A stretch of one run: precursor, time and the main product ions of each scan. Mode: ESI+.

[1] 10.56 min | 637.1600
185.1273 = 0.015
301.2256 = 0.047
302.1725 = 0.046
360.3148 = 0.020
450.3556 = 0.018
474.6999 = 0.024
485.5409 = 0.014
490.4703 = 0.028
507.3601 = 0.021
509.3881 = 0.017
533.5636 = 0.026
543.4880 = 0.027
548.9261 = 0.034
561.3011 = 0.024
575.3190 = 0.033
577.2388 = 1.000
578.2658 = 0.156
579.2222 = 0.025
593.2823 = 0.099
594.3305 = 0.321
595.3096 = 0.047
599.2029 = 0.020
606.2155 = 0.015
609.1081 = 0.028
618.7087 = 0.053
619.4539 = 0.115
620.4494 = 0.052
635.2558 = 0.037

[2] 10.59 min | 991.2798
235.8770 = 0.094
240.9339 = 0.087
339.1173 = 0.088
341.1439 = 0.111
401.3171 = 0.108
406.2031 = 0.125
491.4563 = 0.112
573.0399 = 0.094
605.7322 = 0.275
607.1392 = 0.169
621.4698 = 0.165
634.1947 = 0.091
650.6094 = 0.098
703.2838 = 1.000
725.4136 = 0.127
745.5643 = 0.118
801.1019 = 0.179
840.1555 = 0.111
860.6569 = 0.134
893.4425 = 0.148
905.1613 = 0.114
913.5962 = 0.212
915.6472 = 0.078
931.3960 = 0.229
947.4165 = 0.183
955.5140 = 0.192
971.4286 = 0.135
973.6531 = 0.265

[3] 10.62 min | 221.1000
85.1180 = 0.025
97.0633 = 0.017
99.0169 = 0.070
109.0953 = 0.037
111.0633 = 0.019
115.1089 = 0.016
121.0967 = 0.040
121.9738 = 0.050
133.0472 = 0.087
135.0788 = 0.065
147.1614 = 0.058
149.1046 = 0.068
150.0250 = 0.017
151.1187 = 0.103
153.0766 = 0.027
161.1025 = 0.055
163.2061 = 0.151
165.1905 = 0.368
177.1783 = 0.070
179.0829 = 0.117
182.8789 = 0.022
185.0975 = 0.055
193.1432 = 0.181
201.1727 = 0.019
201.8230 = 0.025
203.1096 = 1.000
204.0771 = 0.048
219.1780 = 0.029

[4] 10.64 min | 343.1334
104.9992 = 0.466
147.0141 = 0.011
193.0911 = 0.012
221.0583 = 0.227
223.0425 = 1.000
223.8358 = 0.025
240.2137 = 0.405
249.1139 = 0.019
325.1253 = 0.100

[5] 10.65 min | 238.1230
95.1279 = 0.036
105.0597 = 0.110
106.1406 = 0.061
117.1568 = 0.092
118.0926 = 0.049
134.0465 = 0.067
144.1779 = 0.077
145.1658 = 0.109
150.9669 = 0.035
152.0962 = 0.082
153.1982 = 0.051
156.1367 = 0.035
160.1994 = 0.039
164.2090 = 0.055
178.2151 = 0.106
179.1831 = 0.100
191.2072 = 0.106
193.2043 = 0.079
194.2130 = 0.052
195.1876 = 0.085
196.1780 = 0.069
202.2599 = 0.043
205.2546 = 0.034
210.1619 = 0.133
219.2552 = 0.539
220.1614 = 1.000
221.2730 = 0.246
221.9468 = 0.030

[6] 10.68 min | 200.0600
85.0909 = 0.012
98.1322 = 0.027
99.0706 = 0.020
100.0322 = 0.015
111.1464 = 0.032
112.0772 = 0.010
116.1403 = 0.028
137.1033 = 0.012
140.1233 = 0.273
141.1849 = 0.029
142.1397 = 0.016
143.0982 = 0.020
154.1187 = 0.240
158.0265 = 1.000
159.0081 = 0.095
163.1780 = 0.054
164.0936 = 0.063
165.1189 = 0.016
168.2029 = 0.021
172.1640 = 0.023
177.1118 = 0.038
181.0947 = 0.155
182.1314 = 0.529
183.1434 = 0.138
191.0827 = 0.019
197.0977 = 0.013

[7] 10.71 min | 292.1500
91.0867 = 0.050
93.0813 = 0.047
105.0709 = 0.409
107.0219 = 0.034
119.0663 = 0.062
121.0504 = 1.000
149.1568 = 0.032
150.1393 = 0.029
164.2151 = 0.029
172.1167 = 0.063
192.0525 = 0.038
209.1718 = 0.084
229.1175 = 0.027
232.0748 = 0.065
233.1625 = 0.048
234.2368 = 0.059
235.1661 = 0.046
236.1415 = 0.044
246.2535 = 0.060
248.1740 = 0.030
250.1649 = 0.082
256.2744 = 0.053
260.2589 = 0.027
262.2396 = 0.032
263.9449 = 0.058
273.2458 = 0.060
274.2187 = 0.620
275.1490 = 0.285

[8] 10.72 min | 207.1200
91.0554 = 0.253
107.1139 = 0.018
115.0935 = 0.012
119.1466 = 0.012
121.1391 = 0.011
129.0570 = 1.000
133.1171 = 0.018
145.1276 = 0.012
147.1244 = 0.013
151.0788 = 0.033
179.0542 = 0.039
189.1344 = 0.174
190.0291 = 0.011
199.0906 = 0.010
203.2208 = 0.067

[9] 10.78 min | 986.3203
251.0446 = 0.085
389.1365 = 0.086
409.2258 = 0.530
410.2194 = 0.615
411.1878 = 0.093
529.1690 = 0.091
539.5098 = 0.108
589.3640 = 0.084
600.3000 = 0.089
610.6284 = 0.096
630.7371 = 0.090
689.4229 = 0.163
698.3665 = 0.143
793.3953 = 0.124
825.4956 = 0.096
835.8171 = 0.097
837.1917 = 0.091
840.4803 = 0.081
872.7976 = 0.091
880.6804 = 0.101
889.2976 = 0.081
926.2804 = 0.134
927.4060 = 0.174
941.4265 = 0.088
942.3451 = 1.000
967.5865 = 0.081
968.7219 = 0.521
969.5233 = 0.250

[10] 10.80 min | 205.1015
82.1030 = 0.157
88.0169 = 0.188
97.0620 = 0.268
121.1335 = 0.270
123.1667 = 0.042
128.9130 = 0.051
135.1306 = 0.340
145.0783 = 0.598
149.1255 = 1.000
149.8185 = 0.081
161.0919 = 0.101
163.1965 = 0.182
164.1381 = 0.070
177.1624 = 0.555
187.2108 = 0.552
187.8645 = 0.233
197.0127 = 0.212
198.1404 = 0.082
200.1161 = 0.389
201.1405 = 0.312
202.9456 = 0.270

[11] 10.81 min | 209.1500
56.0577 = 0.016
92.0064 = 0.023
93.0919 = 0.018
104.9962 = 0.022
109.1321 = 0.136
112.9882 = 0.041
115.0074 = 0.409
123.1584 = 0.041
130.9962 = 0.341
133.1200 = 0.018
149.0417 = 0.056
151.1429 = 0.164
153.0488 = 0.155
163.1616 = 0.092
167.1485 = 0.120
173.2094 = 0.054
181.0845 = 0.344
182.2263 = 0.018
191.1870 = 1.000
193.0376 = 0.014
206.7590 = 0.011

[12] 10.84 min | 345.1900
91.0545 = 0.012
95.0492 = 0.026
105.0337 = 1.000
106.0370 = 0.582
107.0369 = 0.054
107.0413 = 0.067
203.1392 = 0.023
223.0754 = 0.013
224.0789 = 0.027
225.0810 = 0.034
226.2168 = 0.086
275.1752 = 0.036
316.0966 = 0.022
317.1001 = 0.032
327.0873 = 0.017
328.0919 = 0.017
330.0694 = 0.014
343.0844 = 0.013

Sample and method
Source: Homo sapiens
MS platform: LTQ Orbitrap Velos
Study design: Lipidomics of primary human airway epithelial cells infected with recombinant icMERS-CoV or mock-treated, sampled over a 0 to 48 h time course. The design compares infected with time-matched mock cells to define the host lipid response.
Sample: method: lipidomics, positive mode, LC-MS/MS, LTQ Orbitrap Velos; material: primary human airway epithelial cells; extract: MPLEx chloroform/methanol, lipid phase; time: 36 h; treatment: mock infection
Project: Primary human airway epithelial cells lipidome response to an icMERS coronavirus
